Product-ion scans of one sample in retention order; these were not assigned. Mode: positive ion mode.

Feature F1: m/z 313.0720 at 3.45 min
184.049 9
186.069 13
187.078 12
197.060 14
201.089 36
213.056 11
214.063 51
224.045 9
225.048 9
228.037 10
229.086 25
231.020 9
241.050 100
242.059 58
243.060 15
244.067 9
252.041 17
253.048 17
257.082 19
269.044 53
270.053 58
271.060 24
284.069 17
285.076 50
285.086 22
286.080 29
298.052 15
313.072 20

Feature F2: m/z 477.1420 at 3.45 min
240.040 3
243.065 5
256.037 4
257.045 4
266.054 4
279.030 4
281.043 4
284.065 3
285.077 7
287.060 6
289.069 4
293.044 18
294.052 26
295.057 6
297.041 5
301.069 28
302.073 6
311.054 14
312.060 15
322.047 100
323.050 18
324.059 4
327.087 9
328.087 4
329.059 3
340.058 31
341.065 4
355.081 19

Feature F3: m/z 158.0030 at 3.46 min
102.013 7
102.034 20
103.053 2
106.992 100
110.019 9
111.019 7
111.024 4
111.041 3
113.962 7
114.969 4
115.081 2
116.052 2
116.979 9
120.024 23
120.082 6
125.004 21
125.987 16
128.952 5
130.008 17
138.036 2
139.020 2
141.959 4
143.038 5
144.034 3
146.062 2
146.962 3
148.021 3
158.004 34

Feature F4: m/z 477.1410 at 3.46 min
289.062 3
294.051 4
295.055 3
299.090 4
301.072 16
302.077 3
311.054 5
312.066 5
313.070 6
322.048 18
323.057 3
327.085 16
328.092 2
329.062 9
340.056 23
341.059 2
346.972 2
355.081 100
356.087 18
357.087 4
358.064 3
373.090 4
463.248 3
477.136 6

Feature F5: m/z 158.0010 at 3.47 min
102.011 24
102.032 69
103.054 7
103.914 7
106.990 31
106.994 19
109.020 8
110.019 59
111.019 28
111.036 21
112.019 15
113.961 17
115.908 7
116.977 8
120.022 100
120.044 8
120.079 55
125.001 9
125.985 50
128.950 13
130.007 42
130.964 8
133.179 9
143.041 10
143.993 7
148.014 8
158.000 31

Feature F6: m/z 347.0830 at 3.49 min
102.012 13
102.033 12
110.020 17
120.021 26
120.079 17
125.985 14
130.006 13
200.044 11
203.070 23
214.061 23
215.068 37
227.067 13
241.049 17
242.053 14
243.064 100
244.066 14
255.063 31
257.080 14
268.036 10
273.075 37
275.054 21
283.058 72
300.060 22
301.068 40
311.054 44
312.056 13
329.062 59
330.067 10

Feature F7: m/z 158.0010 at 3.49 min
106.991 100
116.976 8
120.022 2
120.077 3
125.001 21
130.003 3
135.943 3
137.039 3
138.031 2
158.001 22

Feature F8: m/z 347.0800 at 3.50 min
102.013 20
102.033 31
110.019 20
111.020 16
120.023 39
120.081 17
125.985 19
128.061 28
130.008 19
169.063 20
185.056 18
189.051 21
199.039 32
200.046 100
201.051 26
203.070 46
213.054 46
214.062 85
215.068 80
216.074 21
225.051 16
227.069 25
229.049 27
241.050 36
243.063 43
255.065 19
267.027 22
268.035 29

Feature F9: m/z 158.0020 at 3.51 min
101.950 6
102.013 11
103.053 6
105.069 7
106.992 100
107.998 7
113.964 6
116.049 23
116.973 16
120.023 17
120.079 9
121.002 7
124.994 5
125.002 13
125.037 7
125.093 6
127.016 8
130.065 5
131.047 14
134.035 5
134.043 11
137.038 9
138.036 8
143.991 7
144.041 11
144.047 6
146.075 5
148.014 5

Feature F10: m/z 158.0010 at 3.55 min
106.992 100
116.977 5
120.022 2
120.079 6
125.001 29
130.009 10
135.945 4
141.961 3
148.022 3
158.002 24

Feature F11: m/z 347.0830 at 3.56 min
120.080 10
203.069 16
214.062 22
215.069 47
227.069 13
231.064 11
233.079 8
241.048 13
242.055 11
243.064 100
244.067 20
255.064 25
257.043 10
257.079 14
268.035 10
269.043 8
270.051 9
273.075 38
275.054 20
283.059 74
284.063 17
300.062 16
301.069 44
302.072 9
311.054 48
312.057 10
329.064 67
330.069 13

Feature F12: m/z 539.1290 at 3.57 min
243.061 3
300.064 3
315.031 7
320.024 4
320.033 3
321.033 7
323.024 3
328.041 3
329.027 3
329.063 17
330.035 5
334.038 16
335.036 4
336.032 3
343.047 13
344.037 5
347.072 4
348.036 88
348.081 3
349.038 5
357.041 100
358.044 12
366.047 95
367.011 4
367.049 13
375.052 8
385.020 3
386.021 4

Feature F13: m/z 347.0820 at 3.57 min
120.022 12
120.078 14
128.060 13
141.068 16
169.062 12
184.049 14
185.057 15
189.052 26
197.057 14
199.037 27
200.044 100
201.049 24
203.067 32
212.044 15
213.052 26
214.059 70
215.066 75
216.071 13
225.050 19
227.067 20
229.046 23
240.037 14
241.046 26
242.053 13
243.062 41
255.062 20
267.026 17
283.056 15

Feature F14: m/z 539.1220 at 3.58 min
253.049 3
305.031 4
321.026 12
321.038 3
322.039 3
323.025 2
329.028 10
329.063 23
330.032 7
330.063 4
334.038 12
335.044 2
341.024 3
343.045 5
344.029 2
347.069 4
348.035 100
349.037 5
350.032 3
357.039 91
358.043 6
366.046 84
367.049 15
368.046 6
375.049 7
376.054 4
385.018 9
530.069 3

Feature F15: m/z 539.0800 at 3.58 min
243.067 16
271.019 15
283.059 16
290.032 39
299.034 23
301.028 17
304.028 74
305.033 15
311.025 15
313.015 13
313.029 20
315.031 27
318.027 32
319.030 20
320.023 85
321.031 99
327.032 31
328.035 22
329.047 14
329.065 16
334.039 58
339.016 16
340.024 15
343.044 23
348.035 100
357.026 15
367.013 24
385.021 38

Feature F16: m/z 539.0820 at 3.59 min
301.066 3
304.023 3
308.038 2
315.030 9
320.022 6
321.029 12
321.040 3
324.035 3
328.040 3
329.026 8
329.061 12
330.033 6
330.065 3
334.037 11
335.028 3
343.045 5
347.075 4
348.035 86
349.036 13
350.036 3
357.040 77
358.042 8
359.035 6
366.045 100
367.047 10
375.052 9
385.016 8
539.079 7

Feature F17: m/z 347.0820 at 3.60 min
243.060 4
275.050 2
283.056 5
300.058 6
301.066 18
302.069 4
311.050 12
312.053 2
329.061 100
330.064 22
331.066 4

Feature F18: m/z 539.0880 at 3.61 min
223.036 12
242.058 10
243.063 16
285.038 10
290.028 11
290.038 15
299.039 14
304.031 50
305.035 23
307.030 17
313.031 12
315.034 15
318.030 10
319.029 22
320.025 59
320.042 14
321.033 47
327.039 12
328.037 21
329.034 32
329.060 11
330.040 11
334.041 34
343.047 10
348.037 100
357.032 17
367.010 12
385.022 19

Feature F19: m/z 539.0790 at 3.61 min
366.043 1
539.077 100

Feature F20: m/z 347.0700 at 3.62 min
115.053 13
128.061 20
141.069 16
169.063 17
171.043 16
184.050 19
185.059 24
189.053 31
197.058 20
199.038 30
200.046 97
201.052 30
203.069 46
212.045 15
213.053 36
214.061 74
215.069 100
225.053 20
227.068 21
229.048 13
240.040 15
241.048 27
242.054 16
243.063 64
255.063 22
267.027 20
268.034 21
283.059 18

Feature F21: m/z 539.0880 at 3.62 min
366.046 1
539.081 100

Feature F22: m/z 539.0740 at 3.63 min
329.067 5
347.078 3
348.035 9
357.044 22
359.047 2
366.050 100
367.053 10
375.054 15
530.076 17
530.583 13
531.082 4

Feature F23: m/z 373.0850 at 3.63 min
240.043 4
256.039 4
274.047 4
283.058 4
286.048 10
287.055 34
288.060 5
289.072 7
293.044 10
294.053 32
295.060 4
301.071 66
302.076 8
311.055 29
312.058 6
312.069 4
313.070 4
322.048 100
323.051 26
327.084 6
329.065 8
330.072 10
340.057 39
341.063 6
345.096 4
355.082 30
356.084 5
373.090 10

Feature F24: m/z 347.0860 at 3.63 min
115.053 14
128.061 20
141.068 20
145.063 14
169.063 19
171.042 16
184.051 18
185.059 19
189.053 30
197.058 21
199.037 33
200.045 100
201.050 28
203.069 49
212.045 15
213.053 35
214.061 78
215.069 94
225.052 18
227.069 20
228.041 15
241.047 33
242.056 14
243.063 50
255.064 20
267.027 25
268.033 16
283.059 15

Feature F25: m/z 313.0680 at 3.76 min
158.072 7
186.063 9
187.069 7
197.057 8
200.047 6
201.051 7
201.089 28
213.055 20
214.061 40
215.067 11
224.047 15
229.082 13
241.048 100
242.055 76
243.062 28
252.038 10
253.046 26
255.022 9
257.080 18
269.042 94
270.050 86
271.051 12
281.048 7
284.066 29
285.073 63
286.077 11
298.047 12
313.066 9

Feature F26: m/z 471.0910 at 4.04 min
102.013 17
102.033 29
110.019 22
120.023 19
125.023 20
125.985 15
130.008 14
143.034 19
200.048 12
213.055 12
214.061 43
215.070 56
227.070 16
241.050 18
242.056 12
243.065 100
244.067 18
255.064 38
267.030 11
268.035 30
275.055 11
282.051 37
283.060 79
284.063 22
301.069 15
311.054 60
312.059 13
329.065 36

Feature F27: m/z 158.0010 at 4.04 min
106.992 100
114.975 3
116.976 7
120.023 2
125.002 26
130.008 6
138.036 3
158.002 16

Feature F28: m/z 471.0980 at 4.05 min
102.013 2
102.035 3
106.992 1
110.021 2
111.022 1
111.042 1
112.019 1
120.025 3
125.988 2
128.952 1
130.009 2
143.041 1
158.005 1
311.061 1
329.070 20
330.073 4
453.086 7
454.089 1
471.099 100

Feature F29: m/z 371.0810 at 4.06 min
219.032 1
282.055 2
300.066 3
301.074 10
302.079 2
310.050 2
313.036 1
315.089 30
316.093 7
317.098 1
328.062 3
329.068 3
330.070 1
337.035 1
338.042 2
343.085 21
344.088 5
353.070 3
354.073 1
356.055 2
371.081 100

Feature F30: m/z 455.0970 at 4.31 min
285.071 6
313.067 100
314.070 17
315.073 3
331.078 4
437.081 2
455.092 67

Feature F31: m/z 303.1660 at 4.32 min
120.079 2
134.094 100
135.098 13
142.084 4
303.166 74

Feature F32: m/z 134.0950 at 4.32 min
103.052 6
104.046 3
106.069 4
107.913 3
111.868 3
113.937 4
114.090 66
114.962 6
115.089 14
115.095 21
118.064 45
119.072 46
123.055 4
132.081 3
134.095 100

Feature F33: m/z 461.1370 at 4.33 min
244.092 2
329.060 1
339.079 3
340.086 1
417.115 1
419.108 12
420.105 1
420.119 1
421.131 3
422.138 1
439.247 1
461.139 100

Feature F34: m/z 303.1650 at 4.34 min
114.089 18
134.093 100
135.096 12
142.082 3

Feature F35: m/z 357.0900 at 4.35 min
134.095 25
213.052 58
224.043 57
229.047 33
240.039 57
241.047 53
242.053 31
249.051 36
250.060 44
253.046 37
257.042 49
267.063 54
268.034 34
268.069 26
269.041 39
270.048 25
271.057 77
277.048 71
278.054 77
281.042 48
282.049 26
285.074 86
295.057 100
296.065 76
297.036 31
306.049 47
313.067 38
324.058 45

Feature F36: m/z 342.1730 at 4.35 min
114.090 6
119.074 7
134.097 100
135.100 13
182.078 8
201.099 3
230.114 3
263.064 4
270.071 4
273.063 9
283.060 3
283.090 5
285.081 5
296.064 5
299.059 4
299.100 3
300.115 17
301.074 3
301.143 3
313.071 12
314.085 3
316.098 3
317.062 3
318.068 3
324.063 20
325.071 6
325.153 4
329.064 4

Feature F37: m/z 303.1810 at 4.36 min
105.070 3
114.091 12
119.073 14
120.078 2
134.097 100
135.099 12

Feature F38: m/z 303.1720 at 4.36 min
105.071 12
114.091 9
118.065 9
119.073 66
120.077 6
134.097 100
135.100 10

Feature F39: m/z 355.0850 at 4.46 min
299.095 1
355.086 100

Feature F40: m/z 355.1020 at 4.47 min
255.067 3
266.058 5
273.077 2
284.070 7
285.078 41
286.081 8
299.094 100
300.097 21
301.100 3
311.057 3
312.065 3
313.073 10
314.076 2
327.089 57
328.093 13
329.098 4
339.088 15
340.061 3
340.092 3

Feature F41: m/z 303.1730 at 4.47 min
105.070 3
114.092 12
119.073 13
134.097 100
135.100 13

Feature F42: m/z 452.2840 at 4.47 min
158.061 1
261.188 1
329.067 1
416.261 4
417.264 1
434.272 12
435.276 5
436.277 1
452.284 100

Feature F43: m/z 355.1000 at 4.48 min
210.068 6
224.047 7
238.063 29
239.068 7
241.050 5
242.058 5
252.043 4
255.066 39
256.070 9
266.059 63
267.063 18
270.053 6
271.060 4
283.061 15
284.069 31
285.077 67
286.080 13
294.053 7
295.060 7
297.040 6
299.093 100
300.096 21
301.098 3
306.053 5
311.057 13
312.061 4
327.087 10
339.087 4

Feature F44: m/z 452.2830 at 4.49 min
105.070 14
107.085 17
119.086 26
121.103 9
130.065 100
131.068 11
133.101 23
142.064 7
143.073 13
145.099 14
147.116 11
156.081 27
157.102 8
158.060 54
159.067 68
159.117 9
160.074 12
168.081 8
172.075 16
181.090 8
182.095 9
184.113 6
208.115 10
210.126 6
222.127 8
224.143 9
269.045 6
285.071 8

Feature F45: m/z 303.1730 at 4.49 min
114.090 19
120.078 2
134.095 100
135.097 11
142.086 3

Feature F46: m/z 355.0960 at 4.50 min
181.064 8
196.051 13
209.059 38
210.066 33
212.046 8
213.054 27
224.046 38
225.051 12
237.054 23
238.062 100
239.066 22
241.048 19
242.055 11
252.041 9
255.064 74
256.068 14
265.049 10
266.056 58
267.062 21
269.043 8
271.058 9
277.048 10
283.059 22
284.065 11
285.074 21
295.059 10
299.090 10
311.054 12

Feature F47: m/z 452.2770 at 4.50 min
156.080 1
313.066 1
329.062 1
416.255 3
417.255 1
430.079 1
434.267 14
435.271 3
452.277 100

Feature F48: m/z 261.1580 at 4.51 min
103.054 11
105.070 21
113.034 17
114.092 5
115.055 3
117.054 2
117.068 5
119.072 13
120.080 100
121.086 4
127.050 46
130.063 6
131.046 4
131.055 3
131.072 4
132.080 4
133.087 19
134.095 59
135.097 7
143.087 4
146.096 8
162.089 6
170.104 7
174.123 4
181.063 2
188.142 29
189.089 3
203.069 3

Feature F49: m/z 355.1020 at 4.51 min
181.067 11
196.055 16
209.063 34
210.070 38
213.057 35
224.050 48
225.055 13
237.058 23
238.066 100
239.070 23
241.053 21
242.060 15
250.065 15
252.045 12
255.069 75
256.073 13
265.053 12
266.061 55
267.067 26
271.064 22
277.054 25
278.061 19
283.064 23
284.071 12
285.080 29
295.064 21
299.096 11
311.060 13

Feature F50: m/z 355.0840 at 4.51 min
299.095 1
339.053 1
355.085 100

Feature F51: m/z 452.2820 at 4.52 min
119.088 3
130.066 9
144.081 5
156.082 12
158.062 16
159.065 4
165.093 3
172.076 3
179.109 3
193.122 4
205.121 3
226.126 3
248.147 4
250.160 7
261.188 3
313.074 7
348.199 11
352.194 3
360.198 3
366.208 3
398.251 3
416.261 56
417.265 19
418.268 3
434.272 100
435.276 35
436.282 5
452.284 63

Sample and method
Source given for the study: Fungi
Mass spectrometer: Xevo G2-S QTof
Preparation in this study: Solid culture extracted with ethyl acetate, cleaned by C18 solid phase extraction; reverse phase C18 LC, Xevo G2-S QTof, ESI positive.
Method: Xevo G2-S QTof, ESI positive, reverse phase C18
Material: fungal culture
Extract: ethyl acetate (100%)
Medium: solid medium
Study: Fungi from Brazilian amazon - MMSRG
